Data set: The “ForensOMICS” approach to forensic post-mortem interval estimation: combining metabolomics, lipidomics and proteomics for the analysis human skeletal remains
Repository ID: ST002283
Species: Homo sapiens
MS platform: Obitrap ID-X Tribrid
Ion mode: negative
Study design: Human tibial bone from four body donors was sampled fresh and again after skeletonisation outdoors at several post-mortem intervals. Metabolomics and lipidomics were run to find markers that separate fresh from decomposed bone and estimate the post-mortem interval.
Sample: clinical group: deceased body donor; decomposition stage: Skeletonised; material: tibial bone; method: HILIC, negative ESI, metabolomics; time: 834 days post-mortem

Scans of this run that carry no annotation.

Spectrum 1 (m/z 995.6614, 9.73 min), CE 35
++++ [over 50%]: 112.9849	129.9120	143.1357	173.8789	175.0023	199.8745	221.7423	222.7719	229.2851	282.9540	286.9248	799.6587
+++ [15 to 50%]: 108.9355

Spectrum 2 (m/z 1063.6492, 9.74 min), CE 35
++++ [over 50%]: 137.9556	156.8170	174.2053	193.9037	377.8567	399.3207	502.7518	526.5245	562.5199	586.5216	925.0632	1057.4320
+++ [15 to 50%]: 112.9847

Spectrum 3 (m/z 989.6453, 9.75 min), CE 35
++++ [over 50%]: 943.7830
+++ [15 to 50%]: 104.0600	106.9990	252.1046	431.8803	447.3801	552.9553	663.9564	962.9556

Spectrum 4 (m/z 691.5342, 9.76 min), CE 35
++++ [over 50%]: 628.5200	646.5309
+++ [15 to 50%]: 646.6094
++ [4 to 15%]: 390.3716
+ [up to 4%]: 95.9299	101.1086	106.9496	135.9563	213.9002	412.7963	566.4423	600.8902	610.5117

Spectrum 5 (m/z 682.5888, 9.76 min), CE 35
++++ [over 50%]: 259.9852	305.2591	415.2967	452.9982	520.6830

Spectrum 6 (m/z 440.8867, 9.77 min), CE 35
++++ [over 50%]: 174.9551	304.9124
+++ [15 to 50%]: 146.9603
++ [4 to 15%]: 75.9571	86.1086	126.8933	228.0910	260.3037	296.0191	338.9658

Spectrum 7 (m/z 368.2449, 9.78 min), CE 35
++++ [over 50%]: 224.0765	296.0961	324.0914
+++ [15 to 50%]: 168.8257	183.9062	249.0341

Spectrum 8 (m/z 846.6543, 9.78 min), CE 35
++++ [over 50%]: 846.6552
+++ [15 to 50%]: 201.8814	203.2433	210.8874	265.0471	473.3815	773.9787
++ [4 to 15%]: 106.9899	116.0702	116.1367	117.9090

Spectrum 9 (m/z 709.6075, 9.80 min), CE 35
++++ [over 50%]: 92.0778	102.9877	112.9855	121.1200	151.1400	293.3581	319.0406	319.0619	383.7411	411.2184	463.3886	548.9004

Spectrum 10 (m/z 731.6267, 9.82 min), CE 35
++++ [over 50%]: 463.2904	553.3406	595.3871	685.4387
+++ [15 to 50%]: 84.0091	462.2874	552.3369	646.6168
++ [4 to 15%]: 85.9646	146.9323	253.0256	282.2834	699.2728	718.9183

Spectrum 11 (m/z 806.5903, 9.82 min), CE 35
++++ [over 50%]: 628.5206	760.6167
+++ [15 to 50%]: 100.9330	158.9746	627.5181
++ [4 to 15%]: 115.9200
+ [up to 4%]: 401.8323	547.6150	609.5072	610.5106	628.4565	654.4557	730.5703	742.6075

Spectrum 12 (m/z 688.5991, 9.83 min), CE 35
++++ [over 50%]: 614.5840
+++ [15 to 50%]: 113.9242	143.9759	174.9960	175.9723	329.1367	363.2352	674.3144

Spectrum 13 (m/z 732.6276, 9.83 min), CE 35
++++ [over 50%]: 628.5191	688.5739
+++ [15 to 50%]: 129.1116	157.0410	179.7970	225.1088	358.0457	628.6145	688.4296	696.6493	715.3914
++ [4 to 15%]: 85.0713

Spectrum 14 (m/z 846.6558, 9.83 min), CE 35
++++ [over 50%]: 846.6567
+++ [15 to 50%]: 800.6735
++ [4 to 15%]: 107.0605	114.0642	170.9408	208.1766	679.4609

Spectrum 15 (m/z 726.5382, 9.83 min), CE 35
++++ [over 50%]: 106.9879	112.9857	680.6234
+++ [15 to 50%]: 116.8909	125.8978	242.9327	273.7474	448.3376	605.7260	643.4263

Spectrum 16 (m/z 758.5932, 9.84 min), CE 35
++++ [over 50%]: 110.9750
++ [4 to 15%]: 95.0362	125.9994	172.2082	200.0957	344.7344	375.6982	527.8034	544.1149	580.3573	629.2399	696.9653	712.4548

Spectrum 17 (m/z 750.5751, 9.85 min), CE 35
++++ [over 50%]: 102.9561
+++ [15 to 50%]: 113.1494	121.9518	128.0049	484.2051	734.7314
++ [4 to 15%]: 89.9033

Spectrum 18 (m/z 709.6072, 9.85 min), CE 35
++++ [over 50%]: 93.0147	106.9957	115.9848	119.1536	227.7797	250.2426	266.1988	324.9342	408.3508	410.2219	572.5380	594.3550	598.9481

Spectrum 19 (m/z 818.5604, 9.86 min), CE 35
++++ [over 50%]: 102.9562	595.8873
+++ [15 to 50%]: 99.9212	120.1317	253.0402	280.7654	482.5712	492.3241	503.3326

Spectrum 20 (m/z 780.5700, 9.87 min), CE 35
++++ [over 50%]: 100.9329	158.9745
+++ [15 to 50%]: 115.9199
++ [4 to 15%]: 110.0401	111.1530	117.9297	130.9451	174.9551	252.2724	298.0168	304.9121	456.6976	458.2267	534.2761

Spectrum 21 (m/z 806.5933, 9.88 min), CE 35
++++ [over 50%]: 628.5199	760.6160
+++ [15 to 50%]: 100.9330	158.9745	627.5175
++ [4 to 15%]: 115.9200
+ [up to 4%]: 610.5102	646.5303	670.5689	730.5708	742.6044

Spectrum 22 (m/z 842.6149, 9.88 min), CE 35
++++ [over 50%]: 100.9329	115.9198	158.9745	778.5471	796.5580
+++ [15 to 50%]: 182.0334	293.3564	349.0641	706.4987	735.9211
++ [4 to 15%]: 101.0520	133.8662	136.1281

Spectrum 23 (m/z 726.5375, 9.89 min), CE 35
++++ [over 50%]: 112.9854
+++ [15 to 50%]: 104.9538	106.1009	177.1410	189.0041	440.3359	551.8327

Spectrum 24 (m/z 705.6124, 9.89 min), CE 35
++++ [over 50%]: 84.0091	620.5981
+++ [15 to 50%]: 120.9042	135.0091	152.8077	162.8644	277.1391	297.2179	561.3400

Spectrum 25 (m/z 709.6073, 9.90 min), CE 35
++++ [over 50%]: 91.0486	116.0978	124.8318	155.1002	185.1806	192.2025	468.0894	534.4420	617.9046	646.7310	663.6149	678.8412

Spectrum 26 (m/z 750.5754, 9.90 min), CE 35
++++ [over 50%]: 102.9562	192.1478	296.8471	300.3148	396.4301	538.1141	562.7635
+++ [15 to 50%]: 107.0957	129.1155

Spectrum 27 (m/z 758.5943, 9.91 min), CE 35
++++ [over 50%]: 110.9749
+++ [15 to 50%]: 135.1212	622.4092	703.4589	712.4580
++ [4 to 15%]: 84.9184	90.0044	93.0258	108.1153	124.8392

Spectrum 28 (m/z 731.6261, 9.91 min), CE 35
++++ [over 50%]: 553.3408	685.4379	685.6471
+++ [15 to 50%]: 462.2875	463.2904	595.3870
++ [4 to 15%]: 84.0089	338.3507	381.0395	552.3372	594.0479	639.8361	646.6152	684.6454

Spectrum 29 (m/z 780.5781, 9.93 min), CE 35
++++ [over 50%]: 100.9329	158.9744
+++ [15 to 50%]: 115.9199
++ [4 to 15%]: 304.9120	440.8866	541.9714	705.1646
+ [up to 4%]: 98.8531	99.8793	107.9231	123.8736	126.8440	134.1556

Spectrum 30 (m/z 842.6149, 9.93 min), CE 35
++++ [over 50%]: 158.9745	796.5607
+++ [15 to 50%]: 100.9329	112.9850	115.9201	324.7529	344.1292	372.3429	402.2720	628.7031	706.4938	769.3864	778.5458	819.8293

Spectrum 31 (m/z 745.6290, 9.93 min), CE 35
++++ [over 50%]: 98.9327	107.0938	144.8867	173.0374

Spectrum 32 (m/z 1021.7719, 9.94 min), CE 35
++++ [over 50%]: 975.7678
++ [4 to 15%]: 107.1153	124.9373	221.0657	266.7030	402.3607	433.7499	449.3717	455.9962	457.1490	457.6852	569.9561	658.9855	718.0601

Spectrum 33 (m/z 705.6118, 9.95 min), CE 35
++++ [over 50%]: 84.0090	620.6003
+++ [15 to 50%]: 113.8589	126.0653	127.9868	131.1502	133.1270	243.7415	286.2838	438.9988	494.1713	583.0305	619.2861	638.6245

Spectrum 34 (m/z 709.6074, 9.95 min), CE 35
++++ [over 50%]: 107.0521	121.8398	125.8998	142.0678	243.8480	331.3854	347.1120	403.1208	464.9185	502.8242

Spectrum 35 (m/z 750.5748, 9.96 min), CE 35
++++ [over 50%]: 102.9561	142.9580	162.7953	163.0782	170.8751	192.2254	203.1756	210.8747	239.1157	349.3163	349.3402	410.7321	467.3067	582.1821

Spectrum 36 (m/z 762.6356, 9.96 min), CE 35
++++ [over 50%]: 627.5179	727.6620
+++ [15 to 50%]: 717.5679
++ [4 to 15%]: 118.0500	130.0498	402.3199	403.3233	701.5366
+ [up to 4%]: 295.2621	296.2654	366.2990	367.3023	609.5081	699.5580

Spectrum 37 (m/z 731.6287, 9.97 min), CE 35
++++ [over 50%]: 463.2901	553.3409	595.3884	685.4387
+++ [15 to 50%]: 84.0091	462.2882	552.3379	685.6436
++ [4 to 15%]: 107.0553	432.7168	448.2818	492.3335	553.2922	646.6176

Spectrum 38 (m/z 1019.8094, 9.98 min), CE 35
++++ [over 50%]: 122.8451	141.0849	174.8776	174.9969	176.9043	236.9799	298.8590	379.3965
+++ [15 to 50%]: 107.0305	107.0353

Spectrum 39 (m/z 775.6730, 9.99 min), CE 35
++++ [over 50%]: 729.6678
++ [4 to 15%]: 130.0501	402.3193	403.3237	404.3267	727.6636	729.4786
+ [up to 4%]: 118.0503	304.7973	337.2943	405.3274	489.7360	597.3823	728.6621

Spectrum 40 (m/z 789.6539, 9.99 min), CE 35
++++ [over 50%]: 101.0210	366.7622	373.1954	490.1465	726.6664
+++ [15 to 50%]: 95.1294

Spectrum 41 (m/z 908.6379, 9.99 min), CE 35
++++ [over 50%]: 112.9849	726.6587
+++ [15 to 50%]: 180.9717
++ [4 to 15%]: 259.8553	384.2651	402.3204	473.8067	516.7491	597.0608	710.9308	770.4455	815.0388	818.9253	908.6424

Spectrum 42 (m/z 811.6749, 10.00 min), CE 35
++++ [over 50%]: 726.6589
+++ [15 to 50%]: 402.3203
++ [4 to 15%]: 92.8620	163.9756	206.2445	354.7602	445.1668	787.7449
+ [up to 4%]: 89.0980

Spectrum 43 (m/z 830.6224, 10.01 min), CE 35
++++ [over 50%]: 102.9562	794.5574
+++ [15 to 50%]: 101.8622	107.0903	114.0575	150.1754	228.9326	315.1119	323.0721	354.9675	390.2184	713.8342
++ [4 to 15%]: 92.0423	102.9592

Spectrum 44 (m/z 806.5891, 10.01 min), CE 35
++++ [over 50%]: 628.5206	760.6169
+++ [15 to 50%]: 627.5176
++ [4 to 15%]: 158.9741
+ [up to 4%]: 100.9325	115.9197	610.5102	670.5667	730.5687	742.6065

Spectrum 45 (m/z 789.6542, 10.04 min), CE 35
++++ [over 50%]: 142.9123	244.8088	279.7612	501.2214	544.1183

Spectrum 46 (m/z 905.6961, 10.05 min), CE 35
++++ [over 50%]: 103.1249	107.0928	109.8588	126.0827	139.0535	146.8636	202.0525	244.9885	277.9340	312.7853	368.0772	377.8953	479.2577	866.6506

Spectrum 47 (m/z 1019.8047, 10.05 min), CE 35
++++ [over 50%]: 114.0598	158.1447	178.9546	435.0217	700.2534	715.2031

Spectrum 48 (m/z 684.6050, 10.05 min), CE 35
++++ [over 50%]: 506.3203	638.4163
+++ [15 to 50%]: 505.3183	684.6031
++ [4 to 15%]: 98.9021	107.0983	112.9847	169.9968	173.8684	194.2230	215.0371	223.1966	335.9079

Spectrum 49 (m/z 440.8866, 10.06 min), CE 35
++++ [over 50%]: 174.9551	304.9125
+++ [15 to 50%]: 146.9603
++ [4 to 15%]: 91.0178	115.0028	234.7299	332.9473	437.4810

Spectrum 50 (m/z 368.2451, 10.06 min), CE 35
++++ [over 50%]: 296.0972	324.0909
+++ [15 to 50%]: 61.8863	62.9487	64.0080	84.1023	124.8732	130.0103	199.0443	224.0762

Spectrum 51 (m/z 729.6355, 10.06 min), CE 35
++++ [over 50%]: 82.8827	90.0383	107.0220	167.9464	412.0367	655.4379

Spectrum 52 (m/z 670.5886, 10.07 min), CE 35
++++ [over 50%]: 147.3046	147.3151	173.4008	173.4104
+++ [15 to 50%]: 147.2858	147.2958	147.3246	147.3328	159.4639	204.4088	236.6945	624.6181	636.4789	670.5878

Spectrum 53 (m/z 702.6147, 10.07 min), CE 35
++++ [over 50%]: 174.9560	702.6210
+++ [15 to 50%]: 151.0794	186.0223	191.0138	201.9952	223.7611	304.9129	484.1641	508.9741	520.2510	632.1167	645.2805

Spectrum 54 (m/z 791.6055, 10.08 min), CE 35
++++ [over 50%]: 100.9331	115.9196	143.9726	153.9179	158.9747	171.1671	223.8203	241.8802	270.0473	298.9558	300.2950	312.3653	666.4694
+++ [15 to 50%]: 124.9111

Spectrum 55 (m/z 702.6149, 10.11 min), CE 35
++++ [over 50%]: 111.0545	244.0970	255.2150	493.4384	664.0363
+++ [15 to 50%]: 155.9381	256.2760	308.2498	413.4493

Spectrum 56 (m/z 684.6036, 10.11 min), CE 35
++++ [over 50%]: 506.3205	638.4150
+++ [15 to 50%]: 112.9850	505.3177
++ [4 to 15%]: 134.9237	503.7021	684.6053

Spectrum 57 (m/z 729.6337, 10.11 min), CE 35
++++ [over 50%]: 176.9542	194.0336	234.8334	310.3178	533.4839	683.6375
+++ [15 to 50%]: 177.0422

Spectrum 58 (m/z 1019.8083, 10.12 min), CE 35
++++ [over 50%]: 106.9027	112.9049	134.1553	136.8707	185.8485	366.9430

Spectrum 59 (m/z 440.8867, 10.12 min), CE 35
++++ [over 50%]: 174.9551	304.9124
+++ [15 to 50%]: 146.9603
++ [4 to 15%]: 126.9518	145.9122	380.9964	381.0293
+ [up to 4%]: 77.9918	85.0591	304.0175	339.6836

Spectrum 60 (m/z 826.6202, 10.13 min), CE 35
++++ [over 50%]: 100.9329	158.9746
+++ [15 to 50%]: 115.9199
++ [4 to 15%]: 107.1016	152.9937	294.7495	331.2617	437.2262	661.7023	779.6791	780.5342	809.8195

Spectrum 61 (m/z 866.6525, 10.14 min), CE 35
++++ [over 50%]: 455.3409	481.3564	820.5840
++ [4 to 15%]: 139.1165	180.9150	249.9230	337.8515	435.0492	688.4890	781.5380
+ [up to 4%]: 92.9314	107.1084	161.1004

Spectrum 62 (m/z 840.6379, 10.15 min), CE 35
++++ [over 50%]: 455.3406
+++ [15 to 50%]: 776.5471	794.5574
++ [4 to 15%]: 338.2831
+ [up to 4%]: 112.9848	116.0491	245.9669	380.8903	381.6782	488.1686	592.5691	687.4825	689.5004	724.0478

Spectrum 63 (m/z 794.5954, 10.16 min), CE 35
++++ [over 50%]: 100.9329	158.9745
+++ [15 to 50%]: 115.9199	748.4011
++ [4 to 15%]: 97.0270	106.9863	114.1448	117.1517	124.9467	174.9127	223.7908	227.8775	291.7988	444.4526

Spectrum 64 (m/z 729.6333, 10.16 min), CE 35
++++ [over 50%]: 93.9637	124.9279	350.7580	528.7028	563.6764	671.3647

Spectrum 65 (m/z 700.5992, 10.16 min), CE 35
++++ [over 50%]: 664.6262	700.6032
+++ [15 to 50%]: 419.9477	480.9697	522.3430
++ [4 to 15%]: 278.2931	307.8544	647.7419

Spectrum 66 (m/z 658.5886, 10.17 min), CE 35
++++ [over 50%]: 480.2952	612.3921
+++ [15 to 50%]: 375.2375
++ [4 to 15%]: 462.2845
+ [up to 4%]: 96.1053	146.9059	203.2222	224.9833	240.0552	337.2297	498.4726	540.8794	594.0027	658.5858

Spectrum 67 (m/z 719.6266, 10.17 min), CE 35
++++ [over 50%]: 627.5234	673.5649
+++ [15 to 50%]: 84.0090	344.6862	369.8286	634.6185	655.5534	673.3636	705.1815
++ [4 to 15%]: 349.6737

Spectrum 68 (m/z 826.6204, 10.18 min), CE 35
++++ [over 50%]: 100.9329	158.9747
+++ [15 to 50%]: 106.9701	115.9200	145.8778	161.0072	208.7534	316.0246	355.0362	780.5314
++ [4 to 15%]: 96.9776

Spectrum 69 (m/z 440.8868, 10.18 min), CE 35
++++ [over 50%]: 174.9551	304.9124
+++ [15 to 50%]: 146.9604
++ [4 to 15%]: 104.8703	125.1076	134.9778	140.1579	276.9176
+ [up to 4%]: 306.1487

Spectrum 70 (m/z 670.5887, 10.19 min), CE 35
++++ [over 50%]: 670.5884
++ [4 to 15%]: 79.9793	90.0150	91.1084	107.1171	221.0067	287.2183

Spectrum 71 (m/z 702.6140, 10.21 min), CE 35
++++ [over 50%]: 702.6185
+++ [15 to 50%]: 358.0047	490.8060
++ [4 to 15%]: 124.9326	164.9277	166.9517	174.9561	202.0310	536.3110	543.7578

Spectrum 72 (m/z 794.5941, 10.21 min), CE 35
++++ [over 50%]: 100.9329	158.9745
+++ [15 to 50%]: 115.9200
++ [4 to 15%]: 112.9014	135.9260	145.1584	302.7155	346.8921	363.7899	366.7033	405.8985	523.1481	551.5743	658.5604

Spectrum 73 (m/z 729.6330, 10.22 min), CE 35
++++ [over 50%]: 171.9672	217.8527	354.0704	460.4374	602.7548	640.9630	673.3689

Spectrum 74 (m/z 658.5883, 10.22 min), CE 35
++++ [over 50%]: 480.2951	612.3917
++ [4 to 15%]: 375.2377	462.2843
+ [up to 4%]: 107.0882	124.9121	209.0896	214.1862	364.3228	391.2331	437.4702	576.6056

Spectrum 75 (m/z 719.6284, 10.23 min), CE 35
++++ [over 50%]: 627.5223	673.5651
+++ [15 to 50%]: 480.5643	493.3404	655.5535	673.3637	713.2294
++ [4 to 15%]: 84.1201	107.0226	134.9659	150.9088	374.2275

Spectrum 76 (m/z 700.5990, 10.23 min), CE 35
++++ [over 50%]: 664.6280	700.6033
+++ [15 to 50%]: 87.9651	95.9634	168.1098	261.2912	304.7552	580.9710

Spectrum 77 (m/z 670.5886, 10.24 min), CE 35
++++ [over 50%]: 670.5899
+++ [15 to 50%]: 203.2052	279.2143	284.3364	369.9916	392.2877	473.3302	528.4752

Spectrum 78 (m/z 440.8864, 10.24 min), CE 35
++++ [over 50%]: 174.9552	304.9124
+++ [15 to 50%]: 146.9604
++ [4 to 15%]: 190.7840	194.0840	268.8408	271.9685	414.2043	419.8921

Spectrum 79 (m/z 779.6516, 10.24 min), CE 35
++++ [over 50%]: 741.6781
+++ [15 to 50%]: 402.3205	403.3248	743.6828	779.6509
++ [4 to 15%]: 118.0501	153.9350	295.2645	296.8103	470.0559	497.0157	565.3689	593.5934	733.5916

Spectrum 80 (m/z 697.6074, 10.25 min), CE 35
++++ [over 50%]: 86.9051	119.0956	144.9727	170.0141	185.9057	466.1590	596.9810	615.0280

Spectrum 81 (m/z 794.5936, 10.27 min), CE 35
++++ [over 50%]: 100.9330	110.1270	115.9200	124.0040	158.9555	158.9748	189.9101	200.9234	219.1148	296.7553	376.9741	527.2523	711.4909	728.3254

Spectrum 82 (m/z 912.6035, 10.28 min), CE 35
++++ [over 50%]: 866.5966
+++ [15 to 50%]: 776.5469
++ [4 to 15%]: 189.0576	227.1716	470.5073	649.8435	743.5308	745.5051	759.5276
+ [up to 4%]: 110.8541

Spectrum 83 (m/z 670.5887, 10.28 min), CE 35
++++ [over 50%]: 173.4077
+++ [15 to 50%]: 139.1913	207.1167
++ [4 to 15%]: 80.4925	84.0304	102.1945	174.4419	291.2664	293.6514

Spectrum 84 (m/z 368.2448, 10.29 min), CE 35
++++ [over 50%]: 224.0758	296.0973	324.0910
+++ [15 to 50%]: 72.0882	107.1250	121.9809	198.7985	201.0472	233.1224	239.8754	272.9809

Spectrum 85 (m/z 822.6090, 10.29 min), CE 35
++++ [over 50%]: 193.8491	354.1606	487.4755	529.3906	588.1804	632.4496

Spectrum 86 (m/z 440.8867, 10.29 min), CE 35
++++ [over 50%]: 174.9551	304.9124
+++ [15 to 50%]: 146.9604
++ [4 to 15%]: 121.8910	171.0270	179.0865

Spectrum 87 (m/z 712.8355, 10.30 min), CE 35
++++ [over 50%]: 174.9563	304.9148	666.6429
+++ [15 to 50%]: 86.1095	406.7372	440.8925	570.5330
++ [4 to 15%]: 126.1633	216.7727	237.8908	337.1666

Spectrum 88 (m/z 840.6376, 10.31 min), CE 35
++++ [over 50%]: 455.3404
+++ [15 to 50%]: 776.5461	794.5562
++ [4 to 15%]: 338.2829	455.3037	687.4868
+ [up to 4%]: 112.9850	116.0497	135.8671	395.0998	434.0817	455.3676	473.2203	606.4216

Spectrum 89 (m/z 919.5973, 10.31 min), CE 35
++++ [over 50%]: 741.6036
+++ [15 to 50%]: 873.6993
++ [4 to 15%]: 100.9327	115.9197	158.9743
+ [up to 4%]: 107.1077	108.8993	159.0482	199.1579	571.5693	609.5058	781.8432	834.4803	915.1545

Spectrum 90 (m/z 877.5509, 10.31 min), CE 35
++++ [over 50%]: 699.5578	741.6045	831.6542
++ [4 to 15%]: 100.9330	158.9747
+ [up to 4%]: 115.9201	483.9614	498.4115	563.4033	609.5082	627.5173	699.6280	741.5268	759.6176

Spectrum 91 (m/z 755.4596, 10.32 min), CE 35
++++ [over 50%]: 577.3574	709.4547
+++ [15 to 50%]: 619.4048
++ [4 to 15%]: 109.1272	127.1293	144.9591	194.1269	251.2216	291.7261	476.3917	495.8994
